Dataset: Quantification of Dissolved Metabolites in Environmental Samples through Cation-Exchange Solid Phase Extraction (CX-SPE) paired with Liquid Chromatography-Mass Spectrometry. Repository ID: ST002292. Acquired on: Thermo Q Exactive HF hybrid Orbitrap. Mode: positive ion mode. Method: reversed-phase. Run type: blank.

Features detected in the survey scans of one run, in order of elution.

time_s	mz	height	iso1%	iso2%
71	232.928	7.5e4	-	-
72	130.123	9.0e4	-	-
72	97.969	6.3e4	-	-
72	165.112	3.4e5	-	-
72	187.094	2.5e5	-	-
72	210.170	2.0e5	-	-
72	149.940	1.3e5	-	-
72	131.930	7.6e4	-	-
72	183.989	7.3e4	-	-
72	140.071	1.1e5	-	-
72	110.522	1.1e5	-	-
72	182.139	1.0e5	-	-
72	338.012	1.3e5	-	-
73	187.050	2.7e5	15	-
73	379.039	9.4e4	-	-
73	152.128	2.3e5	-	-
73	219.054	1.3e5	-	-
73	116.547	1.3e5	-	-
73	117.091	3.6e5	-	-
74	152.034	1.3e5	-	-
74	188.023	2.3e5	-	-
74	183.113	1.9e5	-	-
74	211.039	1.4e5	-	-
74	170.012	1.4e5	-	-
74	221.033	1.1e5	-	-
74	211.108	9.3e4	-	-
74	129.044	8.4e4	-	-
74	207.044	6.6e4	-	-
75	203.023	3.4e5	-	-
75	120.039	1.2e5	-	-
75	206.067	1.0e5	-	-
75	198.044	8.4e4	-	-
75	166.050	2.8e5	-	-
75	350.048	1.9e5	-	-
75	244.049	1.3e5	-	-
75	391.075	1.0e5	-	-
75	199.115	8.2e4	-	-
75	155.070	6.2e4	-	-
76	200.071	3.0e5	-	-
76	148.039	2.6e5	-	-
76	129.052	2.0e5	-	-
76	128.055	1.4e5	-	-
76	188.032	1.4e5	-	-
76	162.066	1.3e5	-	-
76	201.043	8.5e4	-	-
76	130.557	8.3e4	-	-
76	311.031	6.5e4	-	-
76	180.102	3.3e5	9	-
76	119.049	2.4e5	-	-
76	107.542	1.4e5	-	-
76	214.125	8.3e4	-	-
76	151.050	7.5e4	-	-
76	242.070	6.3e4	-	-
76	189.066	3.7e5	11	-
76	197.100	3.1e5	-	-
76	99.081	2.5e5	-	-
77	120.057	1.4e5	-	-
77	169.122	1.3e5	-	-
77	101.097	6.8e4	-	-
77	127.087	6.8e4	-	-
77	129.062	2.0e5	-	-
77	112.076	1.6e5	-	-
77	141.089	1.4e5	-	-
77	219.032	1.3e5	-	-
77	206.085	9.9e4	-	-
77	158.594	6.1e4	-	-
77	244.086	3.8e5	11	-
77	136.051	3.4e5	-	-
77	221.070	2.7e5	-	-
77	140.570	1.4e5	-	-
77	152.570	8.6e4	-	-
77	136.557	6.6e4	-	-
78	132.057	1.9e5	-	-
78	135.044	1.8e5	-	-
78	304.006	1.5e5	-	-
78	120.549	1.5e5	-	-
78	151.062	1.4e5	-	-
78	206.175	4.1e5	12	-
78	245.070	3.0e5	-	-
78	129.554	2.8e5	-	-
78	141.062	2.6e5	-	-
78	91.055	1.9e5	-	-
78	106.066	1.3e5	-	-
78	224.128	9.4e4	-	-
78	129.091	9.4e4	-	-
78	345.033	9.3e4	-	-
78	105.070	8.9e4	-	-
78	97.102	8.9e4	-	-
78	322.017	8.0e4	-	-
78	223.011	7.2e4	-	-
78	134.060	2.5e5	-	-
78	168.029	1.4e5	-	-
78	126.055	1.2e5	-	-
78	156.040	8.6e4	-	-
79	164.034	1.6e5	-	-
79	180.087	6.3e4	-	-
79	201.110	1.1e5	-	-
79	99.014	8.5e4	-	-
79	179.128	7.3e4	-	-
79	225.110	6.8e4	-	-
80	270.155	1.8e5	-	-
80	275.110	1.8e5	-	-
80	129.055	1.8e5	-	-
80	173.129	1.5e5	-	-
80	189.043	1.4e5	-	-
80	185.012	1.2e5	-	-
80	233.011	9.9e4	-	-
80	249.055	9.8e4	-	-
80	194.049	8.9e4	-	-
80	145.544	7.6e4	-	-
80	175.953	7.1e4	-	-
80	173.955	6.2e4	-	-
80	217.038	3.5e5	-	-
80	208.028	3.2e5	-	-
80	212.059	2.9e5	-	-
80	258.065	2.7e5	-	-
80	298.186	2.2e5	-	-
80	235.049	1.7e5	-	-
80	235.075	1.0e5	-	-
80	303.112	9.4e4	-	-
80	213.074	9.1e4	-	-
80	122.529	8.9e4	-	-
80	137.060	7.4e4	-	-
80	170.081	6.9e4	-	-
80	174.066	6.9e4	-	-
80	118.042	6.8e4	-	-
80	183.988	6.7e4	-	-
80	221.060	6.6e4	-	-
80	253.086	6.4e4	-	-
80	175.075	6.3e4	-	-
81	253.128	1.5e5	-	-
81	134.036	1.3e5	-	-
81	110.522	1.2e5	-	-
81	136.052	1.1e5	-	-
81	132.102	9.8e4	-	-
81	125.031	9.3e4	-	-
81	99.014	8.4e4	-	-
81	113.523	7.9e4	-	-
81	163.567	7.5e4	-	-
81	160.076	7.3e4	-	-
81	151.091	6.2e4	-	-
81	127.076	2.1e5	-	-
81	155.107	1.7e5	-	-
81	316.197	8.1e4	-	-
82	150.085	4.4e5	19	-
82	184.133	3.1e5	-	-
82	412.074	2.5e5	-	-
82	212.086	6.5e4	-	-
82	166.086	3.0e5	-	-
82	332.998	1.7e5	-	-
82	305.044	1.2e5	-	-
82	493.078	7.4e4	-	-
82	218.048	7.0e4	-	-
82	304.023	6.8e4	-	-
82	327.039	6.7e4	-	-
82	353.997	6.4e4	-	-
82	298.006	3.2e5	-	-
82	497.036	3.1e5	18	-
82	316.016	2.7e5	15	-
82	367.027	2.4e5	-	-
82	244.986	2.1e5	-	-
82	326.001	1.5e5	-	-
82	279.995	1.1e5	-	-
82	378.021	1.1e5	-	-
82	312.012	9.1e4	-	-
82	183.102	8.2e4	-	-
82	480.010	7.1e4	-	-
82	323.055	6.5e4	-	-
83	211.115	1.3e5	-	-
83	344.011	1.0e5	-	-
83	243.088	9.3e4	-	-
83	252.144	6.3e4	-	-
83	330.022	6.1e4	-	-
83	126.092	3.1e5	-	-
83	143.070	1.1e5	-	-
83	146.060	3.0e5	-	-
83	164.045	1.7e5	-	-
83	97.040	1.7e5	-	-
83	150.055	7.3e4	-	-
83	210.044	7.1e4	-	-
83	113.060	4.6e5	-	-
83	151.061	1.5e5	-	-
84	173.081	1.4e5	-	-
84	121.051	2.4e5	-	-
85	197.941	3.5e5	-	-
85	127.039	3.0e5	-	-
85	226.039	9.0e4	-	-
85	216.065	7.8e4	-	-
85	160.076	1.2e5	-	-
85	327.032	9.1e4	-	-
85	368.059	6.6e4	-	-
86	110.522	1.4e5	-	-
86	155.045	1.8e5	-	-
86	182.056	1.1e5	-	-
86	391.038	6.8e4	-	-
86	160.133	1.3e5	-	-
86	352.028	9.1e4	-	-
86	350.012	8.5e4	-	-
87	163.050	2.5e5	-	-
87	190.050	1.1e5	-	-
